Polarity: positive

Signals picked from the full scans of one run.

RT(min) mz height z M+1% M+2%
5.44 429.368 1.8e4 1 24 -
5.44 346.197 1.7e4 1 17 -
5.44 268.261 8.9e3 1 17 -
5.44 238.109 2.1e4 - - -
5.45 459.465 2.5e4 - - -
5.45 238.112 2.2e4 - - -
5.45 325.138 6.4e3 - - -
5.45 159.076 6.2e3 - - -
5.45 307.128 5.8e3 - - -
5.45 521.218 4.0e3 - - -
5.45 482.327 4.2e3 1 32 -
5.46 492.308 4.0e3 1 43 -
5.49 337.234 4.2e3 - - -
5.49 293.209 4.6e3 - - -
5.50 468.307 9.5e3 1 22 -
5.50 457.230 1.7e4 1 25 -
5.51 318.878 9.0e3 - - -
5.51 151.035 7.8e3 - - -
5.51 231.908 6.9e3 - - -
5.51 100.113 4.6e3 - - -
5.51 273.955 4.3e3 - - -
5.51 77.039 3.6e3 - - -
5.52 167.012 1.8e4 - - -
5.52 539.209 7.0e3 1 25 -
5.52 176.554 3.7e3 - - -
5.52 255.945 1.3e4 - - -
5.52 391.243 5.6e3 - - -
5.53 129.979 3.6e3 - - -
5.53 158.960 9.7e3 - - -
5.54 531.264 4.3e3 1 30 -
5.54 258.281 4.2e3 - - -
5.54 603.537 3.5e3 - - -
5.54 126.989 4.6e3 - - -
5.55 318.298 9.5e3 1 21 -
5.56 185.114 6.3e3 - - -
5.56 359.222 5.1e3 1 21 -
5.56 73.531 4.2e3 - - -
5.57 459.378 5.4e3 1 27 -
5.58 492.310 4.2e3 - - -
5.58 491.286 3.9e3 - - -
5.58 168.023 3.7e3 - - -
5.58 491.293 3.9e3 - - -
5.60 455.383 7.7e3 1 26 -
5.60 508.241 7.4e3 1 40 -
5.61 382.313 1.0e4 1 22 -
5.61 175.132 5.8e3 - - -
5.62 104.106 2.6e4 1 5 -
5.62 253.633 2.4e4 2 26 -
5.62 490.287 1.4e4 - - -
5.62 552.261 6.3e3 1 27 -
5.62 262.637 4.8e3 - - -
5.62 437.197 3.6e3 - - -
5.63 295.608 4.4e3 - - -
5.64 264.201 7.1e3 - - -
5.64 357.277 5.1e3 1 30 -
5.64 319.157 3.6e3 - - -
5.65 110.008 1.4e4 - - -
5.66 278.638 8.1e3 - - -
5.66 379.293 5.5e3 1 22 -
5.67 518.323 2.7e4 1 25 5
5.68 239.966 8.4e3 - - -
5.68 350.255 5.1e3 - - -
5.69 542.323 6.4e3 1 30 -
5.70 228.267 2.5e4 1 18 -
5.73 300.289 2.7e4 1 20 -
5.73 284.292 1.2e4 1 15 -
5.73 264.268 5.8e3 - - -
5.73 266.287 4.2e3 - - -
5.73 322.271 1.0e4 - - -
5.73 252.269 5.9e3 - - -
5.74 149.059 8.5e3 - - -
5.74 229.139 3.7e3 - - -
5.74 167.548 4.0e3 - - -
5.75 118.065 1.4e4 - - -
5.75 478.290 6.5e3 - - -
5.76 445.338 4.5e3 1 28 -
5.76 512.334 3.4e3 - - -
5.77 410.265 5.0e3 - - -
5.77 452.278 2.2e4 1 19 -
5.78 245.615 3.8e3 - - -
5.79 374.317 1.2e4 1 24 -
5.79 242.282 8.2e3 1 18 -
5.79 147.035 3.6e3 - - -
5.80 578.277 1.8e4 1 29 7
5.80 177.954 3.5e3 - - -
5.80 494.550 2.1e4 - - -
5.80 308.615 1.1e4 2 32 -
5.80 258.650 7.2e3 2 45 -
5.80 275.644 6.6e3 - - -
5.80 595.265 5.6e3 1 34 -
5.80 300.625 4.5e3 - - -
5.80 476.312 4.3e3 1 30 -
5.80 574.530 3.5e3 1 45 -
5.81 579.276 5.0e3 1 25 -
5.81 398.318 5.2e3 1 31 -
5.82 372.309 6.4e3 1 24 -
5.82 574.535 3.8e3 1 42 -
5.82 255.193 2.5e4 - - -
5.82 361.272 4.2e3 - - -
5.83 482.325 1.3e4 1 25 -
5.83 502.293 1.3e4 1 24 16
5.83 258.278 6.3e3 - - -
5.83 304.300 9.8e3 1 20 -
5.83 432.419 4.1e3 1 36 -
5.84 552.268 1.5e4 1 40 11
5.84 255.945 1.1e4 - - -
5.84 231.907 5.5e3 - - -
5.84 322.295 4.6e3 1 22 -
5.85 343.245 2.8e4 1 15 -
5.85 321.262 1.5e4 - - -
5.85 237.002 3.9e3 - - -
5.86 511.159 1.2e4 1 26 -
5.86 527.132 7.3e3 1 25 -
5.86 450.290 1.8e4 1 29 -
5.86 61.008 7.0e3 - - -
5.86 236.999 3.8e3 - - -
5.87 256.263 5.1e3 - - -
5.87 279.233 1.4e4 - - -
5.87 272.933 7.3e3 - - -
5.87 284.295 5.0e3 - - -
5.88 302.304 1.6e4 1 19 -
5.88 478.292 1.5e4 1 20 -
5.88 337.272 6.0e3 - - -
5.89 391.243 5.5e3 - - -
5.89 370.355 5.4e3 - - -
5.90 415.353 1.9e4 - - -
5.90 605.550 5.8e3 - - -
5.90 568.340 9.0e3 - - -
5.91 520.575 1.5e4 - - -
5.91 604.292 1.5e4 1 30 8
5.91 321.624 9.3e3 2 34 -
5.91 240.099 7.0e3 - - -
5.91 319.195 6.3e3 1 19 -
5.91 621.282 5.5e3 1 29 -
5.91 293.210 4.5e3 - - -
5.91 313.635 3.9e3 2 47 -
5.92 544.337 2.8e4 1 24 5
5.92 291.646 7.9e3 2 40 -
5.92 296.294 3.6e3 - - -
5.92 584.368 3.7e3 1 31 -
5.93 291.196 5.0e3 - - -
5.93 440.275 4.1e3 1 29 -
5.95 239.966 7.5e3 - - -
5.96 504.306 1.5e4 1 23 6
5.96 566.277 7.6e3 1 29 -
5.96 269.643 5.8e3 2 27 -
5.96 302.614 5.0e3 2 27 -
5.96 218.151 3.7e3 - - -
5.96 81.521 2.3e4 - - -
5.97 526.293 1.4e4 - - -
5.97 165.988 4.1e3 - - -
5.98 125.086 3.5e3 - - -
5.98 398.326 4.0e3 - - -
5.98 652.287 3.7e3 - - -
5.99 524.270 3.7e3 - - -
5.99 473.198 2.1e4 1 22 -
5.99 258.623 1.5e4 2 29 -
5.99 500.273 1.4e4 1 24 -
5.99 516.240 1.1e4 - - -
5.99 337.274 9.8e3 1 22 -
5.99 460.281 8.7e3 - - -
6.00 590.321 2.0e4 1 25 -
6.00 455.186 6.0e3 1 21 -
6.00 497.198 4.2e3 - - -
6.00 591.482 4.1e3 1 43 -
6.01 518.291 9.8e3 2 58 -
6.01 569.503 9.1e3 1 34 -
6.01 530.293 4.4e3 - - -
6.01 563.311 3.9e3 2 72 -
6.01 101.950 9.1e3 - - -
6.01 331.111 8.0e3 - - -
6.02 457.400 1.6e4 1 27 -
6.02 643.266 5.8e3 - - -
6.02 283.657 4.4e3 2 46 -
6.02 508.340 4.1e3 1 33 -
6.02 627.297 2.4e4 1 50 11
6.02 551.311 2.0e4 2 49 -
6.02 459.355 1.8e4 - - -
6.02 313.634 1.8e4 2 43 -
6.02 550.302 1.6e4 2 52 -
6.02 330.120 1.5e4 - - -
6.02 531.325 1.5e4 2 82 -
6.02 588.315 1.4e4 1 33 -
6.02 184.074 1.3e4 - - -
6.02 526.344 1.2e4 1 21 -
6.02 798.976 1.1e4 2 81 -
6.02 288.638 1.1e4 - - -
6.02 372.529 1.0e4 3 64 -
6.02 281.645 1.0e4 2 29 -
6.02 319.195 9.5e3 1 21 -
6.02 270.642 9.0e3 - - -
6.02 581.798 8.5e3 2 96 -
6.02 330.615 8.4e3 - - -
6.02 522.144 7.4e3 - - -
6.02 589.785 6.1e3 - - -
6.02 619.255 6.1e3 1 28 -
6.02 610.307 5.8e3 1 34 30
6.02 308.623 5.6e3 - - -
6.02 558.791 5.2e3 - - -
6.02 642.247 4.7e3 - - -
6.02 507.243 4.6e3 - - -
6.02 689.256 4.5e3 1 38 -
6.02 801.978 4.5e3 2 111 -
6.02 316.609 4.4e3 2 32 -
6.02 287.131 4.3e3 - - -
6.02 544.576 4.3e3 - - -
6.02 367.201 4.2e3 3 63 -
6.02 548.299 4.1e3 2 49 -
6.02 581.289 3.7e3 - - -
6.02 506.737 3.6e3 - - -
6.02 688.244 3.5e3 - - -
6.02 333.624 3.4e3 - - -
6.03 521.985 1.9e4 - - -
6.03 626.271 6.1e3 - - -
6.03 327.077 4.1e3 - - -
6.03 282.277 3.6e3 - - -
6.03 594.264 3.5e3 - - -
6.03 480.343 3.9e3 1 29 -
6.07 165.990 3.9e3 - - -
6.09 229.139 3.6e3 - - -
6.09 303.231 1.4e4 1 21 -
6.10 330.337 1.2e4 1 22 -
6.10 616.345 4.2e3 1 31 -
6.10 165.987 4.2e3 - - -
6.11 448.340 1.1e4 1 30 -
6.11 239.966 7.0e3 - - -
6.12 424.283 2.2e4 1 22 -
6.12 369.350 2.0e4 - - -
6.12 235.169 1.8e4 1 18 -
6.12 184.003 9.6e3 - - -
6.12 468.345 3.7e3 - - -
6.12 184.984 3.6e3 - - -
6.12 185.116 5.6e3 - - -
6.12 337.105 3.8e3 - - -
6.13 272.936 6.2e3 - - -
6.13 332.329 4.1e3 1 24 -
6.13 165.991 4.0e3 - - -
6.13 282.903 3.5e3 - - -
6.13 273.646 1.2e4 2 27 -
6.13 327.230 4.8e3 1 26 -
6.14 125.083 4.0e3 - - -
6.14 301.075 3.9e3 - - -
6.14 528.307 3.6e3 1 25 -
6.14 246.623 1.7e4 - - -
6.14 140.999 9.2e3 - - -
6.14 492.239 9.0e3 1 21 -
6.14 449.198 7.8e3 1 20 -
6.14 376.332 4.8e3 1 28 -
6.15 476.272 1.2e4 1 25 -
6.15 304.654 5.6e3 2 43 -
6.15 543.322 4.2e3 - - -
6.15 570.354 2.0e4 1 24 -
6.15 530.320 7.9e3 1 23 -
6.15 506.358 7.7e3 - - -
6.15 546.355 6.8e3 1 26 -
6.15 592.334 4.3e3 - - -
6.16 494.290 8.1e3 2 57 -
6.16 250.627 4.7e3 - - -
6.16 286.310 3.6e3 - - -
6.16 457.203 6.7e3 1 23 -
6.16 484.277 5.4e3 - - -
6.17 336.220 2.8e4 1 17 -
6.17 279.233 2.2e4 - - -
6.17 280.170 1.7e4 2 45 -
6.17 497.972 1.5e4 - - -
6.17 518.732 1.1e4 - - -
6.17 762.979 1.0e4 2 72 -
6.17 356.527 9.9e3 3 55 -
6.17 586.306 9.6e3 1 27 -
6.17 502.344 9.5e3 1 28 -
6.17 318.621 7.7e3 - - -
6.17 991.668 7.6e3 1 55 -
6.17 665.262 6.0e3 1 31 -
6.17 526.302 6.0e3 2 53 -
6.17 354.230 5.8e3 1 18 -
6.17 374.189 5.6e3 2 37 -
6.17 797.473 5.0e3 2 69 -
6.17 619.262 4.8e3 1 37 -
6.17 527.311 4.7e3 2 46 -
6.17 805.468 4.4e3 2 82 -
6.17 595.257 4.3e3 1 39 -
6.17 281.171 4.0e3 - - -
6.17 297.149 4.0e3 - - -
6.17 765.981 3.5e3 2 92 -
6.17 276.654 2.8e4 2 26 -
6.17 301.634 1.6e4 2 39 -
6.17 564.313 1.5e4 1 30 23
6.17 507.324 1.4e4 2 66 -
6.17 295.193 1.1e4 1 19 -
6.17 259.658 1.0e4 - - -
6.17 557.798 7.7e3 2 57 -
6.17 318.118 6.7e3 - - -
6.17 618.245 6.2e3 - - -
6.17 549.304 5.3e3 2 83 -
6.17 524.301 4.7e3 2 35 -
6.17 267.943 4.7e3 - - -
6.17 576.281 4.5e3 - - -
6.17 648.277 4.4e3 1 48 -
6.17 302.636 4.2e3 - - -
6.17 565.784 4.0e3 - - -
6.17 557.286 3.9e3 - - -
6.18 340.320 5.9e3 - - -
6.18 602.275 4.0e3 - - -
6.18 504.345 4.5e3 - - -
6.20 536.234 3.9e3 1 43 -
6.21 337.274 7.3e3 - - -
6.21 126.992 3.5e3 - - -
6.22 184.984 3.8e3 - - -
6.23 125.087 4.2e3 - - -
6.23 90.507 1.2e4 - - -
6.23 332.329 9.7e3 1 24 -
6.23 239.966 6.4e3 - - -
6.23 414.338 5.7e3 1 30 -
6.23 91.505 5.5e3 - - -
6.24 371.265 6.6e3 2 57 -
6.24 272.933 6.5e3 - - -
6.24 115.962 5.5e3 - - -
6.24 99.513 4.8e3 - - -
6.24 165.990 4.7e3 - - -
6.24 184.002 8.8e3 - - -
6.24 504.308 7.0e3 1 28 -
6.24 481.319 5.6e3 - - -
6.24 185.114 5.5e3 - - -
6.24 126.988 3.6e3 - - -
6.24 217.632 3.4e3 - - -
6.25 796.540 1.1e4 1 44 -
6.25 98.961 7.6e3 - - -
6.25 478.716 5.4e3 - - -
6.25 225.911 4.7e3 1 16 -
6.25 506.364 3.5e3 1 27 -
6.25 399.769 6.4e3 2 55 -
6.25 325.226 3.9e3 - - -
6.26 292.655 2.3e4 2 32 -
6.26 642.362 6.0e3 1 32 -
6.26 319.652 4.7e3 2 35 -
6.26 630.304 3.6e3 - - -
6.26 303.231 2.3e4 1 20 -
6.26 600.351 2.0e4 1 25 8
6.26 757.471 1.1e4 - - -
6.26 285.221 3.7e3 - - -
6.27 336.308 1.4e4 - - -
6.27 151.096 7.6e3 - - -
6.27 530.324 4.1e3 - - -
6.27 780.549 3.8e3 - - -
6.27 165.105 3.5e3 - - -
6.27 255.628 2.3e4 - - -
6.27 538.245 1.7e4 - - -
6.27 782.565 1.1e4 1 43 23
6.27 358.262 7.7e3 - - -
6.27 725.557 6.5e3 1 38 -
6.27 329.209 6.3e3 - - -
6.27 510.215 5.5e3 - - -
6.27 492.739 5.3e3 - - -
6.27 560.224 5.1e3 - - -
6.27 365.134 5.1e3 - - -
6.27 375.206 4.8e3 - - -
6.27 467.207 4.7e3 - - -
6.27 539.256 4.5e3 - - -
6.27 380.337 4.3e3 - - -
6.27 691.461 3.6e3 - - -
6.27 561.142 3.6e3 - - -
6.28 603.297 1.9e4 - - -
6.28 490.223 1.4e4 1 23 -
6.28 945.520 1.3e4 - - -
6.28 282.277 1.2e4 - - -
6.28 433.233 1.1e4 - - -
6.28 472.214 8.6e3 - - -
6.28 247.633 6.2e3 - - -
6.28 907.574 5.0e3 - - -
6.28 465.279 4.5e3 2 58 -
6.28 390.336 4.3e3 - - -
6.28 691.468 3.7e3 - - -
6.28 282.281 1.2e4 - - -
6.28 555.292 7.6e3 - - -
6.28 739.900 6.0e3 2 73 -
6.28 306.127 5.7e3 2 30 -
6.28 611.255 5.0e3 - - -
6.28 393.237 4.8e3 - - -
6.28 618.246 4.6e3 - - -
6.28 431.186 4.4e3 - - -
6.28 519.558 3.4e3 - - -
6.29 486.297 2.5e4 2 65 -
6.29 993.124 1.1e4 1 39 -
6.29 472.768 9.4e3 - - -
6.29 259.147 8.8e3 - - -
6.29 647.435 6.9e3 1 33 -
6.29 474.750 5.7e3 - - -
6.29 586.305 4.9e3 - - -
6.29 792.935 4.5e3 - - -
6.29 540.317 4.3e3 2 45 -
6.29 494.517 3.9e3 - - -
6.29 988.066 3.9e3 - - -
6.29 537.284 3.6e3 - - -
6.29 342.512 3.5e3 - - -
6.29 177.957 1.9e4 - - -
6.29 513.261 1.4e4 2 59 -
6.29 482.737 1.3e4 2 48 -
6.29 752.944 1.0e4 - - -
6.29 971.594 9.3e3 1 62 27
6.29 595.264 8.5e3 1 29 -
